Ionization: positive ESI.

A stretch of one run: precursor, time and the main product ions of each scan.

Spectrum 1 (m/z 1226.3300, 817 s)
1225.326 795
1226.324 999

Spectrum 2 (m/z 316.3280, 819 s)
70.056 46
70.068 293
85.103 73
88.079 664
102.096 229
106.091 470
109.070 45
213.127 43
215.091 63
253.262 46
255.128 49
262.121 67
298.319 107
316.326 999

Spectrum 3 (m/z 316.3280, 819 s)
70.069 102
71.071 73
71.089 67
88.079 999
102.095 226
106.070 106
106.088 812
140.142 195
192.874 106
205.071 138
266.292 104
298.313 102
302.103 73
316.326 872

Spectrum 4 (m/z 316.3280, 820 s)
69.058 60
70.068 416
71.091 105
74.061 95
85.105 72
88.079 597
102.097 179
106.091 395
108.094 99
118.083 58
213.111 88
231.119 66
272.301 134
316.330 999

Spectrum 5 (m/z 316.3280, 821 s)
70.066 455
71.084 247
73.946 71
88.078 999
102.093 175
106.089 365
118.971 58
159.043 127
166.064 63
222.094 71
270.207 127
298.325 362
299.330 60
316.330 759

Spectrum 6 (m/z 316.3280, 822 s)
70.069 340
85.104 93
86.065 120
88.079 999
102.099 113
106.092 626
117.070 69
135.082 53
149.076 60
278.151 73
297.305 67
298.322 175
299.323 100
316.332 808

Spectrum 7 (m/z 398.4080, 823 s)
81.074 35
95.091 58
161.139 36
212.244 260
213.193 128
213.247 45
230.255 999
231.258 129

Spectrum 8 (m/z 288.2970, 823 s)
70.070 459
71.089 158
88.079 999
102.096 131
106.090 935
124.087 63
178.959 93
244.155 105
245.275 101
248.992 54
250.975 52
270.278 232
270.294 107
288.300 629

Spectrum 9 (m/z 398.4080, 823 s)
81.074 40
95.090 90
105.075 45
119.093 45
147.121 33
212.243 185
213.188 106
213.245 51
230.254 999
231.259 114

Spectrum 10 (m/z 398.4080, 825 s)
79.058 33
81.072 34
95.091 86
105.075 64
107.090 54
109.104 60
133.104 38
147.123 71
161.137 85
212.243 234
213.193 134
213.248 61
230.255 999
231.260 166

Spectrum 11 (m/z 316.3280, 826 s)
70.068 135
71.088 111
85.104 162
86.064 195
88.079 782
88.095 123
90.087 87
106.089 661
107.094 113
213.122 97
235.104 77
254.285 130
298.313 188
316.328 999

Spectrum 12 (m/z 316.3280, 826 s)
70.067 448
88.078 378
90.966 87
102.094 253
106.091 999
107.059 73
116.968 82
155.066 87
214.121 68
214.145 94
234.120 68
252.904 70
299.286 77
316.332 875

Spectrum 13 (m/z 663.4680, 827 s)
327.085 319
328.088 31
383.150 475
384.151 87
439.214 863
440.218 182
495.278 999
496.280 257
497.285 30
551.340 90

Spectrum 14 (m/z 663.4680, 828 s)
327.086 350
328.089 46
383.149 604
384.153 107
439.213 906
440.216 184
495.277 999
496.280 268
551.341 107
552.348 34

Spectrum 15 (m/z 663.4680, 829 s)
327.086 311
328.089 56
383.149 594
384.153 99
439.213 891
440.216 203
495.276 999
496.281 305
497.280 38
551.339 119
552.345 39

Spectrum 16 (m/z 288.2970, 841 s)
70.069 271
86.065 120
88.079 999
89.127 109
106.091 958
143.060 58
150.073 91
205.020 160
232.164 65
245.285 104
250.973 104
251.977 60
272.305 88
288.297 395

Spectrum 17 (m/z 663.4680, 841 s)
327.086 330
328.088 38
383.150 549
384.153 80
439.213 867
440.217 185
495.277 999
496.280 275
497.284 36
551.342 107

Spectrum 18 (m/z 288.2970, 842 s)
70.068 511
71.090 153
85.099 66
88.080 999
89.084 182
102.101 81
106.093 690
107.093 78
194.969 63
241.247 74
248.991 77
250.975 102
270.288 177
288.300 611

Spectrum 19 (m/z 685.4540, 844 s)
121.024 9
121.100 9
235.103 9
239.176 13
270.130 12
281.091 22
335.223 13
350.341 10
353.261 9
374.302 9
469.672 16
482.486 11
672.206 12
685.447 999

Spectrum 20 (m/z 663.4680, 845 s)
251.056 36
327.086 267
328.089 41
383.148 485
384.152 69
439.213 647
440.214 159
495.277 999
496.280 186
497.281 36
551.337 84

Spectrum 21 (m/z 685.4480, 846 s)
95.088 35
113.132 25
123.119 19
219.065 31
274.187 19
401.003 20
415.354 22
579.927 17
582.887 33
593.246 22
599.460 29
639.556 20
666.568 33
685.448 999

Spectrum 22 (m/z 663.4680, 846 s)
327.085 254
328.082 44
383.149 500
384.155 85
439.213 712
440.215 126
495.275 999
496.281 288
551.339 87
552.339 41

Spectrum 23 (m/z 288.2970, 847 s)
70.070 144
88.080 999
89.080 58
98.961 57
102.095 191
106.090 602
148.092 36
150.072 49
222.944 52
231.264 33
243.824 48
250.975 75
270.293 103
270.964 55

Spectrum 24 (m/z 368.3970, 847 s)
88.080 119
95.090 33
97.105 40
102.095 104
116.113 47
165.983 26
166.992 38
199.971 32
200.207 807
201.213 109
256.263 33
368.398 999

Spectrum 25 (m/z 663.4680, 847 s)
327.086 270
328.089 71
383.150 455
384.146 63
439.215 794
440.219 176
495.278 999
496.277 261
497.289 41
551.330 114

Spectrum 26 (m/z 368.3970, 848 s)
85.104 31
88.079 144
102.094 46
116.111 66
166.987 101
199.968 36
200.207 623
200.251 44
201.210 107
228.242 25
256.272 27
324.338 78
326.972 23
368.399 999

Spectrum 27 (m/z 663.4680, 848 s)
327.084 240
328.092 59
383.150 512
384.148 81
439.211 791
440.215 203
495.276 999
496.283 291
551.335 76
552.351 32

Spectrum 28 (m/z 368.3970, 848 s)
88.079 161
102.093 60
116.112 51
130.124 50
166.989 41
200.206 872
201.209 155
267.004 36
268.996 55
324.337 76
326.968 80
327.339 46
327.961 32
368.397 999

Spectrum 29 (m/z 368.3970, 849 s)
88.079 79
97.106 42
102.094 155
151.109 38
165.987 43
167.984 36
186.221 38
200.205 713
201.210 50
285.302 121
296.929 48
324.334 72
326.975 51
368.398 999

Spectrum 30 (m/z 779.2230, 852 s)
778.554 12
778.734 9
779.044 8
779.225 999
779.396 5

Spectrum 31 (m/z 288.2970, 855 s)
70.070 641
88.080 999
102.095 215
106.090 720
121.089 49
125.072 46
126.093 65
151.129 62
178.970 60
248.955 90
250.969 70
254.936 40
270.284 165
288.297 873

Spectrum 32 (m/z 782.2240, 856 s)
780.221 51
782.220 999

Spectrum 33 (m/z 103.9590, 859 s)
65.042 294
77.034 216
77.040 72
77.049 147
79.058 147
80.057 126
89.042 137
92.055 999
93.063 289

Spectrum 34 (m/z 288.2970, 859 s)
70.069 136
71.073 54
88.080 999
98.885 49
106.089 705
178.981 60
205.021 88
242.262 79
245.272 79
248.976 62
248.997 113
249.990 65
270.291 53
288.296 160

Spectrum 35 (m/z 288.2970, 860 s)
70.069 242
71.092 62
88.080 999
106.090 640
106.107 105
129.115 67
203.001 72
205.024 80
206.019 64
248.997 135
250.971 73
267.008 66
270.278 110
288.300 480

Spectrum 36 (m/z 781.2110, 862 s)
264.274 7
779.216 11
781.211 999

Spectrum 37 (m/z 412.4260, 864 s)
212.244 252
213.244 42
227.208 75
230.254 999
231.258 146
394.409 40

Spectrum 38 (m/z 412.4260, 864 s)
212.243 266
213.247 52
227.207 114
230.254 999
231.258 103

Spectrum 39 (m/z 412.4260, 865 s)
212.244 251
213.246 52
227.208 96
230.254 999
231.259 138

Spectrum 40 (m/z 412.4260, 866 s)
212.243 286
213.246 33
227.207 95
230.255 999
231.259 135

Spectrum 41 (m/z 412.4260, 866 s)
212.244 262
213.249 36
227.209 88
230.255 999
231.258 123

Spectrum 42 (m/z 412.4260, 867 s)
212.245 240
213.248 43
227.208 98
230.255 999
231.258 117

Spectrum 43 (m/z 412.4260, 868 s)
95.090 30
212.244 271
227.208 117
230.255 999
231.257 115
394.415 38

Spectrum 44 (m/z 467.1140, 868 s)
85.108 73
88.081 89
95.096 47
102.096 129
116.112 99
200.243 256
201.212 59
201.240 44
228.277 73
256.273 69
270.292 316
298.317 418
299.322 144
467.111 999

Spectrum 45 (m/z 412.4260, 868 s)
212.244 237
213.245 46
227.207 86
230.255 999
231.259 111

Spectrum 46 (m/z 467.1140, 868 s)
84.083 29
85.103 32
88.074 40
102.095 75
200.242 96
228.271 35
252.082 33
270.287 185
297.120 43
298.315 173
298.337 71
299.316 42
305.976 36
467.111 999

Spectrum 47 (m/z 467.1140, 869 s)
102.094 55
116.111 77
197.035 45
199.223 32
200.242 167
228.276 73
252.269 37
270.287 180
271.288 58
272.287 29
298.316 415
299.310 80
300.319 49
467.113 999

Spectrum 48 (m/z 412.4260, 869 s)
95.089 32
212.243 251
213.247 40
227.207 107
230.255 999
231.258 100

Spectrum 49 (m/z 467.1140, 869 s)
102.094 30
116.112 45
193.093 37
200.241 95
228.269 58
252.273 40
270.284 213
271.284 29
280.313 45
284.301 37
298.315 562
299.323 71
384.204 41
467.111 999

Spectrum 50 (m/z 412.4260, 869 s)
212.243 220
227.207 91
230.254 999
231.257 129
232.260 33

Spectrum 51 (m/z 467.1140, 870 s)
81.074 44
102.095 30
144.144 63
170.158 35
200.232 101
200.245 58
201.243 32
228.276 97
270.289 161
271.284 84
298.315 276
299.321 112
381.150 33
467.114 999

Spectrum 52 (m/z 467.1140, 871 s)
95.087 69
102.095 65
116.111 40
200.243 212
228.277 85
229.290 40
252.968 58
256.277 79
270.258 102
270.289 107
298.320 709
299.313 130
333.316 39
467.111 999

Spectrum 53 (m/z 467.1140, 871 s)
95.091 50
102.097 268
200.242 179
228.278 108
229.274 65
270.286 232
270.302 65
271.293 155
298.318 999
364.678 81
366.189 44
402.234 46
457.954 68
467.117 796

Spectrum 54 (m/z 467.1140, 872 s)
88.079 93
131.126 188
150.097 63
200.246 267
201.249 80
228.271 140
229.266 74
257.280 71
270.283 245
280.316 135
298.318 999
299.321 198
300.330 132
467.112 686

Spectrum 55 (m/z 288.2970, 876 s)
70.069 410
85.104 190
88.079 999
90.082 82
106.090 773
135.041 64
163.026 112
205.020 134
222.982 65
244.270 64
248.997 97
250.967 96
270.288 183
288.298 312

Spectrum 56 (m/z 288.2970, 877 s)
70.069 345
71.066 65
88.081 999
102.096 120
106.089 985
152.130 114
179.002 58
205.031 70
212.079 63
222.942 121
242.238 56
269.270 48
271.289 131
288.298 539

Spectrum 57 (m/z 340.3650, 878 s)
81.072 135
85.101 68
85.110 68
88.079 551
93.070 143
94.074 66
100.080 220
102.096 265
116.111 104
120.072 79
130.130 110
175.157 153
186.193 91
340.369 999

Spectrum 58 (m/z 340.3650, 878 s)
71.055 89
74.063 150
83.088 298
86.067 246
88.078 999
100.076 172
102.096 753
103.087 135
110.110 104
116.112 421
123.118 101
182.075 92
189.793 138
265.030 240

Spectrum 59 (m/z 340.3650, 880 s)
57.071 187
74.064 701
88.080 999
93.074 219
100.083 179
102.096 784
109.108 155
111.087 183
116.113 474
130.135 291
270.288 374
280.151 207
296.307 243
298.334 255

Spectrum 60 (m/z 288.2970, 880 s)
60.052 100
70.070 686
83.064 85
88.080 999
89.085 125
102.093 167
103.098 199
106.091 878
107.099 85
132.963 112
150.064 119
205.027 105
270.278 105
288.298 286

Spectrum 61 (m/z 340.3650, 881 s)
83.089 184
85.069 110
88.079 618
95.089 112
96.090 94
100.077 142
102.098 438
116.112 151
126.107 94
135.120 105
158.160 126
200.209 105
242.256 80
340.368 999

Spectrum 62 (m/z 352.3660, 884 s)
86.100 276
87.102 16
112.079 9
142.126 9
156.144 13
170.163 11
170.985 9
352.367 999

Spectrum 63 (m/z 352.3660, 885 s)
69.073 15
86.100 252
87.103 10
142.126 8
156.142 9
352.366 999

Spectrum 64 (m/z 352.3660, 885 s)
86.100 296
87.104 13
112.082 9
140.111 14
142.126 11
156.141 17
170.158 10
352.365 999

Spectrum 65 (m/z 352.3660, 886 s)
86.100 240
87.105 12
112.080 9
140.112 7
156.144 20
270.069 8
352.366 999

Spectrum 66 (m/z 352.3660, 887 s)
69.072 14
84.083 18
86.100 273
87.103 14
95.089 11
107.089 9
140.113 11
142.129 17
156.143 20
170.156 23
213.010 11
352.365 999

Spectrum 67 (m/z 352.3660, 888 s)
86.100 230
87.103 11
95.087 8
97.103 8
142.129 15
156.144 39
184.174 7
350.356 7
352.365 999

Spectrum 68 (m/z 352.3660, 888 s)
84.087 10
86.100 317
87.102 15
109.105 12
112.079 10
129.957 16
140.114 14
142.127 12
156.141 42
170.986 10
188.010 23
213.011 28
270.066 26
352.366 999

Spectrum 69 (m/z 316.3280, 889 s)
70.068 115
85.105 100
88.081 999
100.080 60
102.094 210
106.091 466
121.915 60
163.061 62
189.871 60
211.167 62
272.309 100
292.978 60
298.302 373
316.330 662

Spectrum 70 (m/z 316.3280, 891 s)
70.069 349
71.091 74
88.077 469
88.089 88
100.959 61
106.090 999
107.089 143
118.918 97
119.916 61
134.105 69
165.137 223
298.310 65
298.329 67
316.328 599

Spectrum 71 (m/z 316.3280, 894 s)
70.070 130
85.106 295
88.079 999
101.968 135
102.119 78
106.091 708
107.095 104
126.965 90
134.123 83
163.047 191
219.099 68
298.324 236
302.230 87
316.329 220

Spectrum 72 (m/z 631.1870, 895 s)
147.069 5
149.046 7
209.096 8
264.091 10
264.271 13
284.052 9
355.067 6
431.346 7
471.307 6
479.991 5
539.380 12
542.396 8
550.259 6
631.185 999

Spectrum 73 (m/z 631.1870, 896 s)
75.049 6
268.985 6
269.008 5
283.061 7
301.071 6
505.135 7
539.370 6
631.184 999

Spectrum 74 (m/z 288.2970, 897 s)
70.068 229
85.106 60
88.079 999
102.093 149
106.090 927
108.092 50
119.064 80
134.975 173
178.974 105
244.277 76
248.994 80
250.978 142
268.978 69
288.293 296

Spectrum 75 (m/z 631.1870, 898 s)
73.051 5
173.806 5
262.257 6
264.292 7
269.008 5
283.053 18
292.996 14
460.994 9
539.384 8
540.365 5
541.383 13
546.315 12
587.500 9
631.183 999

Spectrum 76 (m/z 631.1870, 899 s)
135.087 9
202.066 9
212.178 15
226.070 25
265.292 11
285.041 10
343.028 17
367.809 10
398.974 20
401.201 13
539.363 19
541.378 16
629.614 12
631.185 999

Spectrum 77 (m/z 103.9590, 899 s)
62.934 194
65.041 173
67.057 160
77.044 437
78.037 312
79.062 312
80.051 153
92.053 999
93.051 471
93.058 287
93.061 150

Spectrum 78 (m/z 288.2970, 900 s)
70.069 343
85.102 115
88.079 999
106.069 109
106.091 882
107.097 75
148.098 160
205.014 239
248.993 198
250.971 130
251.001 100
268.987 104
270.287 207
288.298 640

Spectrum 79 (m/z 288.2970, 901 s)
70.069 631
88.079 999
101.016 170
106.092 732
172.101 63
178.968 205
203.016 63
203.997 116
205.025 71
226.259 69
248.994 174
250.970 83
270.289 219
271.283 77

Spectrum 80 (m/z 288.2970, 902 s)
70.069 196
88.078 999
89.080 54
102.097 87
106.091 639
132.989 58
151.142 51
193.002 39
242.932 46
248.994 86
250.976 80
268.988 40
270.279 190
288.294 487

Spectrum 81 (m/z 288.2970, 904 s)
70.068 365
71.073 74
71.095 55
81.069 68
88.078 999
102.096 73
106.090 609
130.997 121
225.016 62
249.001 76
250.978 61
270.292 70
271.286 77
288.296 364

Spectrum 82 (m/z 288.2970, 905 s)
68.053 73
70.069 343
71.090 192
88.079 999
106.090 804
178.971 110
207.000 85
225.034 98
244.256 88
248.994 310
252.941 120
258.090 75
270.294 217
288.297 647

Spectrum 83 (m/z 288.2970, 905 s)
70.068 413
71.088 70
88.079 999
102.092 178
106.092 756
165.121 111
177.991 69
179.011 107
194.956 58
203.002 72
224.242 51
249.004 100
267.002 65
270.293 171

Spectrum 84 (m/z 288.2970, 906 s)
57.073 102
70.067 684
71.071 91
85.105 208
88.079 830
102.094 146
105.079 95
106.090 999
163.109 155
191.099 106
226.263 91
248.992 210
271.284 93
288.299 533

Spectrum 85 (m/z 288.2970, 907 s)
70.069 488
85.104 76
88.079 999
102.093 326
106.089 896
116.060 67
194.971 60
226.261 71
248.980 60
249.984 81
250.972 98
270.277 82
270.300 80
271.286 65

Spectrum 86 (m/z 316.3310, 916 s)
70.067 531
71.090 54
85.103 138
88.078 999
99.965 67
102.097 169
106.091 580
146.101 84
149.142 86
160.063 58
199.059 59
245.137 61
298.317 132
316.329 765

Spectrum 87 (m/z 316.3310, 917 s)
57.076 64
71.085 60
88.079 999
90.091 108
106.068 54
106.093 633
117.966 181
168.002 60
234.946 158
245.819 56
260.041 73
271.092 56
298.320 115
316.330 578

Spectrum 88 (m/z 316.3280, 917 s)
70.066 323
71.089 51
85.105 51
86.067 51
88.069 87
88.079 374
98.965 49
102.094 49
106.090 999
124.970 71
272.318 51
273.311 62
298.335 98
316.326 236

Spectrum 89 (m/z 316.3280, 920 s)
70.068 418
88.080 999
96.086 159
102.093 155
106.090 816
107.092 57
130.079 107
135.073 73
175.090 52
249.112 53
287.175 52
298.309 151
298.340 52
316.326 838

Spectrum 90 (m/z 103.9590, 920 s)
65.044 478
67.059 608
80.055 250
91.055 250
92.056 576
93.063 999

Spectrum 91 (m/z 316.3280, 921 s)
71.078 57
71.087 70
78.046 55
88.079 999
91.059 209
102.099 65
106.087 766
117.956 63
203.053 85
252.897 76
254.291 74
290.311 59
299.330 59
316.326 811
